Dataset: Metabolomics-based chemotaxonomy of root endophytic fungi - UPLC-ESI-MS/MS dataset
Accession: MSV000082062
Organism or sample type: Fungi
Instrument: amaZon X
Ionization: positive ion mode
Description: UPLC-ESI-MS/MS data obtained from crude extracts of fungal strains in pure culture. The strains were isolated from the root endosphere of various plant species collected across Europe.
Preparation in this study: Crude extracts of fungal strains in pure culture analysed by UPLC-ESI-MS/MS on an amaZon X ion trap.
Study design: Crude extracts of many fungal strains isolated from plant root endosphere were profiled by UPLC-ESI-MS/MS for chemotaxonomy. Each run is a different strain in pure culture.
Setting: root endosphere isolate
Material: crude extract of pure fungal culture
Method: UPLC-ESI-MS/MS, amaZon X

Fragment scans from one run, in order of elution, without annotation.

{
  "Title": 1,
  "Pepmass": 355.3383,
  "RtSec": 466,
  "msms": [[337.0676,40],[327.0552,17],[308.0696,15],[307.0837,100],[290.0698,7],[289.0592,66],[279.0593,20],[261.0899,9],[209.0742,6],[208.0647,11],[192.9918,11],[189.0445,9],[173.0765,10],[169.1139,6]]
}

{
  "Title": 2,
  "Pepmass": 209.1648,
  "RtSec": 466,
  "msms": [[192.9661,13],[191.0553,100],[180.9667,6],[177.0704,15],[167.0751,12],[165.1000,16],[163.1098,37],[158.9876,14],[147.0780,5],[135.0194,24],[133.0233,20],[123.8845,5],[123.0032,45],[105.0910,18]]
}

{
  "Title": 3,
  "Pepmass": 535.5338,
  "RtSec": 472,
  "msms": [[519.3516,10],[518.3402,34],[517.3539,100],[516.4099,5],[501.2433,2],[500.3917,7],[499.3902,19],[489.8043,2],[487.4098,5],[474.1019,2],[455.2975,2],[215.1444,3],[209.0677,4],[189.1072,1]]
}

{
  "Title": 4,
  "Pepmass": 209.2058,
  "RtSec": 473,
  "msms": [[193.0399,9],[191.9907,7],[191.0210,100],[189.0292,9],[181.0374,17],[177.0315,44],[167.0221,9],[165.0075,17],[163.0835,22],[148.9714,12],[137.1600,15],[135.0571,11],[122.9950,25],[103.0630,8]]
}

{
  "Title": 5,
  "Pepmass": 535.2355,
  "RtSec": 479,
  "msms": [[519.2804,7],[518.3212,34],[517.3423,100],[516.3688,11],[515.3757,30],[500.3556,10],[499.3440,30],[487.3888,2],[486.3476,2],[455.3871,5],[326.0162,2],[215.0566,4],[189.1287,3],[172.0171,2]]
}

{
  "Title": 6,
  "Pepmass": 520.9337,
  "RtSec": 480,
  "msms": [[504.3442,38],[503.3276,100],[502.3304,17],[501.3527,59],[498.7442,3],[486.3238,15],[485.3497,31],[484.3238,4],[476.2541,2],[441.4254,4],[423.1927,2],[209.0413,11],[201.0794,6],[189.0394,4]]
}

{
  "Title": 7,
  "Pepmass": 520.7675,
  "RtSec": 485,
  "msms": [[504.3065,20],[503.3405,73],[502.3368,34],[501.3961,100],[486.3424,7],[485.3363,28],[484.2076,3],[459.2044,5],[441.2975,4],[323.2076,7],[313.1312,3],[311.0680,8],[209.0673,9],[201.0065,5]]
}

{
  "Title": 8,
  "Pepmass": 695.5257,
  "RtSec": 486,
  "msms": [[678.2814,8],[677.1756,14],[676.4714,5],[676.1732,11],[675.3080,6],[661.4167,5],[652.2507,8],[651.2440,20],[512.4142,4],[510.2179,24],[509.1918,100],[465.1768,5],[412.1901,17],[366.1521,8]]
}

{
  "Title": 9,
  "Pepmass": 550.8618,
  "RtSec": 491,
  "msms": [[534.3506,2],[533.3182,4],[532.0775,5],[531.3628,1],[531.0901,15],[513.1093,5],[504.3596,2],[503.3459,6],[501.3662,3],[490.0680,2],[489.0915,6],[488.0980,31],[487.1133,100],[461.1135,2]]
}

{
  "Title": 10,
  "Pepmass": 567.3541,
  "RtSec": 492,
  "msms": [[549.3454,59],[548.2889,41],[535.3649,22],[534.3595,100],[531.2355,20],[520.3552,21],[519.3707,85],[501.3467,73],[261.0635,21],[260.0066,30],[259.0699,21],[215.0427,39],[199.1188,27],[189.0570,25]]
}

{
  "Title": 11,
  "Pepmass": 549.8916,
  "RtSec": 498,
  "msms": [[533.3294,16],[532.2136,6],[531.4033,8],[531.1302,23],[515.3033,2],[513.0793,5],[503.3423,12],[501.3393,4],[489.1145,5],[488.0988,28],[487.1156,100],[459.1113,4],[261.1210,2],[215.0541,4]]
}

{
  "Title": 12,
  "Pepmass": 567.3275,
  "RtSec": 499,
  "msms": [[551.3604,24],[550.2681,44],[549.3024,87],[548.3159,45],[547.3525,100],[535.3290,47],[534.3044,31],[533.3484,79],[519.3267,54],[517.3646,59],[501.3130,22],[260.0806,25],[243.1047,28],[189.1452,64]]
}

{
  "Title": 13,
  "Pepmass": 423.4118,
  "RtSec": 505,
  "msms": [[416.2093,19],[415.1478,42],[394.1782,19],[369.1296,84],[365.9615,28],[351.0909,61],[321.3674,25],[320.9464,26],[295.0877,100],[277.9827,24],[277.1359,41],[223.1143,25],[215.9905,24],[209.0379,31]]
}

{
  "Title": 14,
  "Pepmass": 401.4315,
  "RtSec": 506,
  "msms": [[383.1520,13],[382.1965,2],[347.1909,2],[341.2239,2],[329.8808,2],[329.0443,33],[312.0402,3],[311.0778,16],[255.1484,3],[202.0370,14],[201.0758,100],[183.0311,14],[147.0358,4],[129.0267,11]]
}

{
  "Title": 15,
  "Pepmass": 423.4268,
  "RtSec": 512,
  "msms": [[416.1262,50],[415.1969,45],[414.2644,64],[406.0826,42],[405.3001,42],[405.0858,100],[404.1537,45],[402.0661,45],[397.0066,47],[395.1549,62],[369.0157,48],[367.1061,45],[365.1427,47],[360.0627,41]]
}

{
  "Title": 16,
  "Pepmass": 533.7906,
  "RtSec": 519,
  "msms": [[517.3347,36],[516.3593,33],[515.3454,100],[503.3113,18],[499.3604,8],[498.3741,6],[497.3392,5],[487.3732,25],[486.3318,9],[485.3552,22],[271.0969,5],[261.1395,15],[215.0001,4],[189.0610,7]]
}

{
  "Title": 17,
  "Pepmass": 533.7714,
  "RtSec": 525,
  "msms": [[517.3474,100],[516.3826,16],[515.3472,41],[514.2603,4],[503.3566,7],[499.3654,7],[490.0015,5],[487.3690,100],[486.3939,10],[485.3832,32],[261.1258,10],[215.1239,8],[189.0750,6],[172.1275,4]]
}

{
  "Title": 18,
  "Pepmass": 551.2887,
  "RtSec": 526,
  "msms": [[534.2772,19],[533.3175,70],[532.2769,18],[531.3455,41],[519.3267,6],[517.3203,15],[515.4258,8],[504.3898,9],[503.3773,14],[502.3059,34],[501.3266,100],[485.3183,9],[215.0833,7],[189.0833,13]]
}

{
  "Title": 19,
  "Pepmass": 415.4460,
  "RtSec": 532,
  "msms": [[398.2219,4],[397.1624,20],[296.0669,4],[295.0488,32],[277.0013,16],[259.1733,5],[246.8865,6],[187.9597,4],[144.9918,4],[133.1426,5],[132.9680,4],[127.0747,5],[120.0688,11],[119.0707,100]]
}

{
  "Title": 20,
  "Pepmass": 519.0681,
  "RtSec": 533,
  "msms": [[503.3873,7],[502.3468,31],[501.3828,100],[500.3717,18],[499.3693,47],[473.5277,2],[473.3263,6],[471.3268,4],[376.2086,2],[312.2918,3],[311.2600,7],[293.1548,2],[241.1439,2],[215.0634,2]]
}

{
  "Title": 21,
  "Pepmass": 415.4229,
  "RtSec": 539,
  "msms": [[398.2196,12],[397.1333,23],[389.0201,6],[345.1713,6],[318.0221,7],[296.0530,11],[295.0703,40],[277.0995,12],[256.1155,7],[247.0552,6],[133.1167,19],[126.9826,6],[120.0518,12],[119.0556,100]]
}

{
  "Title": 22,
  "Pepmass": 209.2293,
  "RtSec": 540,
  "msms": [[191.0279,100],[189.0021,3],[181.0447,4],[177.0731,14],[165.0714,13],[162.9647,13],[159.0837,14],[149.0821,3],[137.1053,11],[135.1003,8],[133.1621,10],[123.0857,34],[109.0215,4],[104.9314,9]]
}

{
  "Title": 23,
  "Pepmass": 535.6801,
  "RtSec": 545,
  "msms": [[519.3448,6],[518.3483,31],[517.3700,94],[500.3104,3],[499.3870,5],[489.3358,6],[488.3605,33],[487.3784,100],[329.2757,1],[262.1553,2],[261.1057,14],[243.1517,2],[215.0998,8],[189.0851,2]]
}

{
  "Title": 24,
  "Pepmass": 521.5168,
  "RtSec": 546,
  "msms": [[505.3351,5],[504.3280,37],[503.3287,100],[502.3618,4],[486.3354,6],[485.4051,6],[475.3647,7],[474.3257,34],[473.3298,84],[456.2882,3],[311.1159,3],[247.1591,7],[201.0509,7],[175.1408,2]]
}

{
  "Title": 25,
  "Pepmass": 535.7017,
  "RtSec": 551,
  "msms": [[519.3003,4],[518.3845,34],[517.3396,85],[500.2652,2],[499.3681,6],[489.4027,4],[488.3708,33],[487.3368,100],[261.1123,13],[226.1700,2],[215.1146,7],[201.1084,2],[190.1156,1],[189.0978,3]]
}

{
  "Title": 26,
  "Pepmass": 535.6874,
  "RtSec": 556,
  "msms": [[519.4617,5],[518.3818,30],[517.3783,97],[500.2937,3],[499.3858,4],[489.3708,5],[488.3764,41],[487.3734,100],[311.1712,2],[262.1890,2],[261.1433,22],[215.1113,8],[189.1394,2],[172.1300,2]]
}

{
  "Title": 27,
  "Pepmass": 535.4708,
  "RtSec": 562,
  "msms": [[519.3320,4],[518.3353,27],[517.3589,100],[516.3899,8],[504.3694,7],[499.3645,3],[489.3079,4],[488.3688,28],[487.3282,89],[486.3466,12],[262.0763,3],[261.1352,15],[215.0615,9],[189.0115,3]]
}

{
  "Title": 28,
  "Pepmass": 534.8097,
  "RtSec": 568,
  "msms": [[518.3872,22],[517.3065,64],[516.3254,24],[515.3480,82],[503.3297,25],[498.3163,8],[497.3286,12],[488.3160,18],[487.3188,67],[486.3205,40],[485.3537,100],[261.1122,18],[215.0886,9],[189.1069,32]]
}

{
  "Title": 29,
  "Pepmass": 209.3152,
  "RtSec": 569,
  "msms": [[191.0292,100],[181.1910,8],[179.1157,7],[177.0994,8],[176.9548,33],[166.9342,12],[165.0388,29],[163.0767,24],[151.0690,9],[135.0652,13],[133.0912,20],[123.0031,35],[122.0214,7],[119.1340,10]]
}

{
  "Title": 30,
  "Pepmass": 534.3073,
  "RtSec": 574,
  "msms": [[518.3510,22],[517.3241,90],[516.2111,3],[515.3188,21],[503.3619,6],[499.2167,6],[488.3540,25],[487.3770,100],[486.3410,12],[485.3889,37],[261.0539,12],[226.0468,3],[215.0596,13],[189.1073,11]]
}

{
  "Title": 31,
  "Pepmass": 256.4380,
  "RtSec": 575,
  "msms": [[237.2025,66],[236.8652,25],[227.1816,63],[226.9619,40],[225.0532,55],[219.0603,68],[213.8620,44],[185.0601,100],[184.0218,49],[171.1777,26],[163.0555,40],[138.1469,99],[135.1426,54],[121.0259,49]]
}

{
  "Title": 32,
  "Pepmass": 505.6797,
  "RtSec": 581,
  "msms": [[489.4053,4],[488.3756,34],[487.3051,100],[470.3687,4],[469.2963,1],[428.3071,1],[372.2513,1],[330.2056,1],[232.0635,1],[231.1457,2],[214.0420,1],[202.1268,2],[201.0629,12],[175.0561,1]]
}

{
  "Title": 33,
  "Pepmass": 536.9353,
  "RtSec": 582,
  "msms": [[521.3260,3],[520.3578,3],[519.3773,16],[518.3920,45],[517.3540,100],[501.3843,4],[499.3076,7],[491.5514,3],[490.3361,8],[489.3960,19],[488.3889,33],[487.3466,99],[261.0712,15],[215.0556,18]]
}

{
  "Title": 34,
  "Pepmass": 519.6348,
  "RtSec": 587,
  "msms": [[503.3312,12],[502.3682,41],[501.3502,100],[489.3523,5],[484.2814,2],[475.3448,2],[423.3119,2],[313.1918,2],[261.1609,2],[245.0563,6],[215.0593,14],[189.0556,2],[184.0377,12],[172.1716,2]]
}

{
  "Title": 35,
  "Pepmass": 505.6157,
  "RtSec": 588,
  "msms": [[489.3582,22],[488.3342,24],[487.3358,100],[469.4585,2],[445.3278,2],[427.1767,3],[269.1166,2],[258.1753,2],[231.0257,2],[215.0987,4],[201.0949,12],[176.1451,2],[175.0584,2],[172.1339,2]]
}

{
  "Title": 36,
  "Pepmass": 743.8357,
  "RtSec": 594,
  "msms": [[726.4440,13],[725.4200,31],[696.4507,24],[695.4073,58],[536.3987,31],[535.3499,100],[518.3951,24],[517.3750,87],[499.3231,5],[488.3731,29],[487.3505,89],[470.2445,8],[469.1956,19],[261.1395,15]]
}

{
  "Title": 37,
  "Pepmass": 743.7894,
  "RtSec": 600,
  "msms": [[727.4124,12],[726.4227,34],[725.4193,100],[696.4601,11],[695.4340,26],[536.3478,13],[535.3610,35],[518.3065,12],[517.3916,48],[499.3384,9],[488.3692,13],[487.3525,34],[469.2272,17],[261.1402,11]]
}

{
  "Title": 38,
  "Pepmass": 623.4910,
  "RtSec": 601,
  "msms": [[621.3402,100],[607.2924,7],[606.3104,9],[604.3540,8],[569.2283,14],[551.1560,5],[495.1812,10],[477.2875,7],[469.1359,26],[423.1772,19],[419.1615,27],[369.1553,6],[349.1031,43],[299.0708,5]]
}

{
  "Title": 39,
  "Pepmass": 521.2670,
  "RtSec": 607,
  "msms": [[505.3668,4],[504.3780,32],[503.3992,100],[502.3554,3],[501.3793,5],[486.3405,1],[469.2695,1],[315.2149,1],[245.1589,8],[228.0560,1],[216.0437,2],[215.0616,23],[189.1286,2],[173.1576,1]]
}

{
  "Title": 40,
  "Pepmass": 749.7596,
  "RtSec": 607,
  "msms": [[733.4199,7],[732.5155,7],[732.3217,6],[731.3977,35],[691.4258,8],[690.4036,33],[689.4378,100],[672.3940,11],[671.3788,22],[518.3763,12],[517.3228,24],[500.3802,10],[499.3833,36],[243.0904,14]]
}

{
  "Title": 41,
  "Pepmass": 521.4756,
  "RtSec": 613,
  "msms": [[505.3304,5],[504.3555,32],[503.3706,100],[502.3494,27],[501.4349,11],[425.4560,2],[245.0613,5],[236.0448,3],[217.1660,3],[216.0591,3],[215.1058,26],[189.1071,12],[184.0807,4],[172.0760,2]]
}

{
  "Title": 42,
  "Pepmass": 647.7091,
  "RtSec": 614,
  "msms": [[630.4273,4],[629.4059,9],[611.3748,2],[600.4532,5],[599.4364,11],[537.3191,4],[536.3333,32],[535.3649,100],[518.3525,5],[517.3712,12],[488.3351,4],[487.3528,9],[373.2078,3],[261.0858,3]]
}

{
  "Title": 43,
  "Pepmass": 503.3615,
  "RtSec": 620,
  "msms": [[500.4923,33],[486.3333,100],[485.4498,36],[484.3340,29],[469.2843,29],[297.1494,48],[245.2157,41],[227.2138,59],[217.0611,76],[215.1728,36],[188.9925,32],[187.0876,32],[172.0580,93],[155.0123,42]]
}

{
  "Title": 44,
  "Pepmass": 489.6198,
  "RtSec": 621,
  "msms": [[473.3814,14],[472.3108,65],[471.3111,100],[430.3595,17],[429.3571,31],[410.3591,15],[315.2643,23],[297.3616,14],[245.1733,17],[227.1623,28],[217.2081,35],[175.0951,21],[158.0666,45],[157.1338,14]]
}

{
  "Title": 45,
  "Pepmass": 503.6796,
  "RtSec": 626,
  "msms": [[487.3139,47],[486.3743,100],[485.4171,31],[469.2733,38],[423.3886,29],[315.2330,85],[241.1180,42],[227.1082,39],[217.1331,71],[203.0850,32],[201.0839,33],[189.0777,51],[172.1303,68],[147.1335,40]]
}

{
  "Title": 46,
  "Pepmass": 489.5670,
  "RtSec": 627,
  "msms": [[474.2717,13],[473.2854,37],[472.3577,100],[471.3211,85],[470.3543,27],[431.3710,10],[430.3411,29],[429.3355,33],[411.3844,19],[401.2509,10],[270.0460,9],[175.1046,9],[159.0292,16],[158.1308,17]]
}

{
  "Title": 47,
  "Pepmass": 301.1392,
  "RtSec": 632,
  "msms": [[282.0546,3],[271.8116,4],[268.2092,7],[256.8588,4],[254.0844,3],[246.0397,10],[245.0454,100],[243.2404,3],[240.0220,3],[217.0223,3],[197.9915,3],[170.9541,7],[159.0023,3],[114.1469,3]]
}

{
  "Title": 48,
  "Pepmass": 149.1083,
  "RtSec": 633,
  "msms": [[121.0524,100]]
}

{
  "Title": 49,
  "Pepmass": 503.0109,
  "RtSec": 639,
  "msms": [[488.3637,41],[486.3714,100],[485.2885,61],[484.3114,58],[483.3409,40],[379.0862,35],[331.2076,27],[315.2460,45],[295.0992,30],[227.2216,30],[217.0720,38],[189.0784,48],[173.1381,34],[172.0381,38]]
}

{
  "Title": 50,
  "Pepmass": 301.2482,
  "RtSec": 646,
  "msms": [[299.3708,100],[283.1136,35],[281.1461,15],[269.3196,19],[254.9019,12],[245.9905,9],[245.0248,94],[243.0494,14],[228.9935,11],[201.2370,11],[173.0530,10],[170.8745,10],[163.0177,13],[159.0529,10]]
}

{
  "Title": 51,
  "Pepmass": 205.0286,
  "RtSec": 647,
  "msms": [[149.0474,100],[147.1463,32]]
}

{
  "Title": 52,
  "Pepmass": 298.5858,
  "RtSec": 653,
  "msms": [[279.2675,63],[268.3029,19],[205.1782,53],[199.8342,17],[196.9906,100],[127.1471,26]]
}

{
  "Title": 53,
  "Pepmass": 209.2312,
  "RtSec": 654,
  "msms": [[192.9281,13],[191.0445,96],[181.0528,17],[177.0635,44],[166.9957,12],[163.0357,55],[153.0531,11],[150.9904,18],[146.9238,20],[136.9982,10],[135.0850,25],[132.9610,25],[123.1034,100],[105.0547,20]]
}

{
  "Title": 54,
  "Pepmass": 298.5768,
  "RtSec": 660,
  "msms": [[282.3032,3],[280.1433,23],[279.8055,4],[279.1436,100],[278.7463,3],[278.1163,4],[252.2587,5],[251.1324,11],[184.1031,11],[183.1791,62],[177.1467,3],[161.0845,4],[125.1469,3],[123.8664,6]]
}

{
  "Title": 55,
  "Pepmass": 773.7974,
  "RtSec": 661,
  "msms": [[755.3710,5],[660.2361,11],[659.2707,44],[642.1905,6],[641.2382,33],[528.2073,3],[527.2289,23],[485.2060,5],[455.1900,10],[413.1635,3],[384.1958,18],[383.1796,100],[341.0688,12],[269.1024,12]]
}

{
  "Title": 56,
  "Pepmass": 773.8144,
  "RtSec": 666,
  "msms": [[763.3033,4],[755.2791,15],[660.2180,7],[659.3101,29],[642.2688,4],[641.2336,15],[528.1910,4],[527.3167,3],[527.1512,10],[485.2197,8],[384.1720,20],[383.1363,100],[341.0712,11],[269.0571,7]]
}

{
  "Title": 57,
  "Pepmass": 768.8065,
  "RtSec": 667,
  "msms": [[733.1627,8],[716.3716,10],[715.3099,13],[619.1922,12],[618.7089,12],[618.0169,9],[601.1928,9],[469.1813,29],[374.0718,8],[372.8656,11],[356.0744,22],[355.0820,100],[342.8346,11],[241.0783,35]]
}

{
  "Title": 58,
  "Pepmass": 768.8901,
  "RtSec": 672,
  "msms": [[751.4500,15],[732.2109,10],[715.2957,21],[679.2006,9],[619.1392,16],[601.1946,20],[505.1098,8],[470.1802,9],[469.1730,54],[374.1077,11],[373.0286,16],[355.1200,100],[343.0707,18],[241.0933,40]]
}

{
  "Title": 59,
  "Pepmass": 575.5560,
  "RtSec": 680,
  "msms": [[565.8336,2],[558.2589,2],[556.3694,1],[502.5454,1],[496.3658,4],[495.2914,27],[471.3701,4],[470.4603,1],[457.3390,2],[456.3139,26],[455.3365,100],[448.1780,1],[265.0611,4],[239.0550,4]]
}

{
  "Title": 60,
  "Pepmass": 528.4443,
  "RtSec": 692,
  "msms": [[511.3438,49],[510.4148,100],[509.4897,10],[509.2781,35],[508.5591,6],[491.3104,4],[327.1350,11],[319.1624,17],[301.1735,8],[273.0907,7],[255.1204,7],[230.9600,4],[172.0688,5],[171.0387,4]]
}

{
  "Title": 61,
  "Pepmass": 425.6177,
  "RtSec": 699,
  "msms": [[409.2723,10],[408.2473,30],[407.2502,49],[389.3054,7],[379.3402,7],[367.2683,8],[366.1988,25],[365.1551,100],[355.2481,10],[354.2612,16],[337.2233,9],[336.2513,8],[283.1603,7],[281.1678,11]]
}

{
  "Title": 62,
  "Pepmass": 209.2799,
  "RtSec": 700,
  "msms": [[192.9918,13],[190.9940,100],[177.0095,30],[167.0132,14],[165.0694,18],[163.0366,34],[153.1466,5],[150.0582,16],[148.9313,7],[137.0620,6],[135.0599,25],[133.0105,30],[123.1609,24],[105.1088,20]]
}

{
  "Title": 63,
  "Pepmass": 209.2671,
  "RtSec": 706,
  "msms": [[191.0584,100],[176.9954,37],[167.0723,9],[165.1764,12],[163.1478,8],[162.9584,19],[153.0169,8],[149.0351,19],[135.0388,15],[133.0007,10],[123.0866,21],[122.0216,11],[117.0189,6],[109.0344,6]]
}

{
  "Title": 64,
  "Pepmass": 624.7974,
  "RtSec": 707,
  "msms": [[608.3092,49],[607.2646,78],[606.3331,100],[605.5071,13],[605.1897,39],[595.2076,7],[593.2247,8],[592.3494,8],[589.4587,9],[580.3676,10],[579.3480,23],[578.1597,26],[479.3741,8],[255.0710,10]]
}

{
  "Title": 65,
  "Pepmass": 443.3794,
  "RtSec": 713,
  "msms": [[426.2472,43],[425.2929,78],[424.2803,40],[423.2529,100],[407.3584,14],[398.3091,17],[397.2898,14],[382.1131,10],[325.3589,49],[315.2057,15],[311.2991,94],[301.2701,12],[293.0849,10],[261.0542,42]]
}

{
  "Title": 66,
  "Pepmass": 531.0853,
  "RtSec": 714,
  "msms": [[514.3312,12],[513.2582,15],[512.3328,67],[511.3372,100],[489.1883,12],[485.3427,11],[434.2480,12],[433.1752,81],[349.1119,40],[337.3346,18],[312.2068,21],[255.1163,46],[171.0873,29],[154.1725,12]]
}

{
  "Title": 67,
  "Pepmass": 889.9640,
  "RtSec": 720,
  "msms": [[776.3706,6],[775.4214,18],[758.3899,5],[757.3663,10],[643.2296,14],[530.2283,24],[529.2026,100],[511.2478,21],[485.1880,10],[455.2419,10],[425.2138,17],[415.1676,6],[397.1920,5],[383.1745,22]]
}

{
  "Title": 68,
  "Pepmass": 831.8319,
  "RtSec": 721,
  "msms": [[718.3493,26],[717.2933,76],[604.2199,20],[603.2203,100],[602.4594,12],[585.2220,22],[490.1197,16],[489.1671,96],[488.5332,19],[488.1461,15],[471.2620,42],[375.1376,29],[357.1653,27],[343.0251,21]]
}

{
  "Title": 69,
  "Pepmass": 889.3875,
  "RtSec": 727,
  "msms": [[775.3987,14],[774.3729,16],[773.3467,37],[757.3531,10],[755.3966,19],[642.2657,11],[641.3073,24],[530.2472,12],[529.2173,56],[527.2041,21],[511.2025,11],[456.2472,23],[455.2175,100],[383.1880,17]]
}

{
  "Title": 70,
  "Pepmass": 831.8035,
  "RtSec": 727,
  "msms": [[718.2760,27],[717.3134,77],[604.2338,25],[603.2288,100],[602.4992,18],[490.2366,16],[489.2249,83],[488.7236,16],[488.2351,15],[471.2643,64],[375.0988,51],[357.1995,42],[343.0401,33],[261.1385,16]]
}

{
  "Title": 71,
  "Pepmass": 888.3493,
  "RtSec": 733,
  "msms": [[775.3672,15],[774.3522,11],[773.3675,35],[757.3386,10],[756.4219,10],[755.3322,24],[642.2432,9],[641.2698,34],[529.1960,25],[527.1891,14],[456.2078,27],[455.2208,100],[384.1796,10],[383.1879,62]]
}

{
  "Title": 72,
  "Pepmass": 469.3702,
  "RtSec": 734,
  "msms": [[409.8358,6],[409.4317,3],[377.7662,3],[376.0765,2],[375.1685,2],[374.7639,2],[374.4315,3],[374.1407,2],[373.7809,3],[356.1258,14],[355.0881,100],[242.0674,8],[241.0819,34],[229.0391,3]]
}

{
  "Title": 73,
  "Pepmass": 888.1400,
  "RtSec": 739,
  "msms": [[870.4387,9],[869.4666,16],[774.3824,12],[773.3925,30],[756.3174,5],[755.3759,16],[641.3213,14],[527.1652,9],[485.1571,4],[456.2168,22],[455.1837,100],[425.3164,5],[384.1734,10],[383.1948,61]]
}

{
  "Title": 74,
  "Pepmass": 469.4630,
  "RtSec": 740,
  "msms": [[376.9123,5],[375.8210,6],[374.9386,5],[373.0218,3],[357.1064,3],[356.0913,17],[355.1434,100],[354.2357,4],[343.1153,4],[242.0566,5],[241.1436,4],[241.0273,19],[228.9954,6],[195.0036,3]]
}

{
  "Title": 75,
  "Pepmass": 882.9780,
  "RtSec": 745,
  "msms": [[829.3651,9],[829.0158,6],[794.3046,4],[733.2908,4],[715.4126,5],[685.2954,5],[619.1548,6],[470.1296,9],[469.1880,100],[355.1232,24],[343.0623,8],[342.8392,7],[342.4101,6],[315.2079,4]]
}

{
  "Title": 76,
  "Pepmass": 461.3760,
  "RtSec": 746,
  "msms": [[453.6520,10],[453.1546,36],[452.1515,100],[451.6657,34],[451.1689,92],[404.6528,6],[404.1416,11],[396.0570,8],[395.1340,26],[386.1472,13],[339.0541,6],[338.0871,7],[316.2339,8],[315.1729,9]]
}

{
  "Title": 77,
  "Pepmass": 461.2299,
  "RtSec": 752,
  "msms": [[453.6773,9],[453.1331,22],[452.1513,72],[451.1543,60],[450.1611,5],[404.1375,15],[396.0830,8],[395.6540,12],[395.1132,20],[386.1646,6],[339.0536,6],[333.1976,28],[316.2213,21],[315.2181,100]]
}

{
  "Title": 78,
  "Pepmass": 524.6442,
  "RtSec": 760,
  "msms": [[479.2249,9],[387.1658,9],[360.7124,10],[360.2095,38],[359.6770,32],[359.1918,91],[358.7145,7],[358.2177,11],[357.6919,8],[331.2026,14],[314.3923,9],[314.1513,10],[313.2522,100],[240.0442,7]]
}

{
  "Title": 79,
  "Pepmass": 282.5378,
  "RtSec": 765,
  "msms": [[266.2373,10],[265.2176,82],[263.1953,48],[248.2387,10],[247.2096,100],[245.1799,12],[226.2538,8],[177.1581,10],[163.1031,19],[149.1365,14],[135.1091,14],[123.0786,8],[121.1067,8],[111.1345,8]]
}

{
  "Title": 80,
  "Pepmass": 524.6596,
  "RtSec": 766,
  "msms": [[508.4476,62],[506.3388,21],[505.2495,24],[489.2775,22],[481.2300,24],[480.3100,22],[479.2559,35],[389.1797,30],[360.1926,36],[359.7035,42],[359.2139,63],[327.1585,33],[314.3048,27],[313.2308,100]]
}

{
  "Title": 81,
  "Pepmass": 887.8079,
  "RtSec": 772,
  "msms": [[870.4246,8],[869.4465,16],[774.3090,12],[773.3843,33],[756.3514,9],[755.3683,27],[642.2868,8],[641.2379,20],[529.2591,7],[527.2008,13],[456.2590,22],[455.1954,100],[384.1552,14],[383.1861,61]]
}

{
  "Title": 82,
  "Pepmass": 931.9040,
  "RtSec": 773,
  "msms": [[815.4328,11],[797.3847,9],[755.3482,8],[685.3107,6],[683.2499,8],[641.3072,9],[571.2153,9],[569.2035,6],[529.2104,11],[498.2336,25],[497.2333,100],[425.2466,8],[383.1866,11],[311.1192,6]]
}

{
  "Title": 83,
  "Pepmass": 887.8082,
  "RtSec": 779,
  "msms": [[870.4232,5],[869.4385,12],[774.3732,15],[773.3739,34],[755.4147,20],[642.3347,6],[641.2859,27],[529.2281,9],[527.2375,10],[456.2022,27],[455.2376,100],[384.2070,12],[383.1757,67],[269.1289,5]]
}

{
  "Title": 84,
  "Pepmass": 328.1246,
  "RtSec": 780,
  "msms": [[312.2839,21],[311.2618,100],[310.3484,14],[309.0219,1],[306.0905,2],[293.1483,1],[283.1571,2],[265.2407,1],[216.1470,1],[151.0848,2],[121.0219,1]]
}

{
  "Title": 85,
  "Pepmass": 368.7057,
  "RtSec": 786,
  "msms": [[356.8345,42],[351.2755,73],[350.1375,40],[349.3282,100],[348.7002,78],[345.4286,51],[339.2707,37],[332.2408,48],[331.3660,72],[327.1147,45],[321.0637,55],[312.2124,35],[269.0720,44],[267.9301,51]]
}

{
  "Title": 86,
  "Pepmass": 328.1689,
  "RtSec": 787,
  "msms": [[313.1478,5],[311.2976,31],[309.1158,8],[257.1272,11],[252.1782,7],[239.2868,5],[227.1537,5],[226.0838,5],[193.9913,6],[186.9996,15],[186.1652,100],[184.1933,9],[154.0844,5],[145.0399,8]]
}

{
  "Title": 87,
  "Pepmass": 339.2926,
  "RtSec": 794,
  "msms": [[322.2625,15],[321.2912,100],[304.2964,14],[303.2932,29],[255.2333,10],[241.1175,5],[237.1916,8],[213.1841,5],[209.1727,5],[205.1712,5],[199.0724,7],[195.1613,6],[185.0951,8],[149.1574,5]]
}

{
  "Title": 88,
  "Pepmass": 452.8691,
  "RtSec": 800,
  "msms": [[435.3368,3],[434.2624,3],[419.2574,16],[411.2003,5],[410.3046,3],[409.3350,3],[408.3139,10],[407.2447,31],[337.1741,3],[333.1943,4],[313.3918,18],[312.3613,100],[295.1799,3],[184.1849,6]]
}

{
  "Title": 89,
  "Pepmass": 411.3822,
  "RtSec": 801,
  "msms": [[394.2935,34],[393.3079,100],[323.1913,4],[321.1668,4],[309.1920,5],[267.0982,8],[231.1185,5],[227.1047,4],[215.0879,8],[213.1012,6],[201.0780,5],[191.0708,31],[175.1281,13],[173.1083,10]]
}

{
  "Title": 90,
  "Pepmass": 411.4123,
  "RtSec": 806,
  "msms": [[394.2882,24],[393.2794,100],[375.2575,3],[324.2774,4],[323.2679,4],[309.2645,5],[285.1018,8],[267.1157,8],[231.1814,3],[215.1277,10],[213.0575,7],[191.1039,12],[175.0775,8],[173.0990,7]]
}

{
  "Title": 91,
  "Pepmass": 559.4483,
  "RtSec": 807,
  "msms": [[543.1423,5],[542.2299,4],[541.3397,6],[540.0475,4],[539.4586,3],[539.1712,4],[480.3517,6],[479.3552,21],[471.2106,3],[455.3242,4],[440.3319,18],[439.3557,100],[351.3239,3],[239.0979,3]]
}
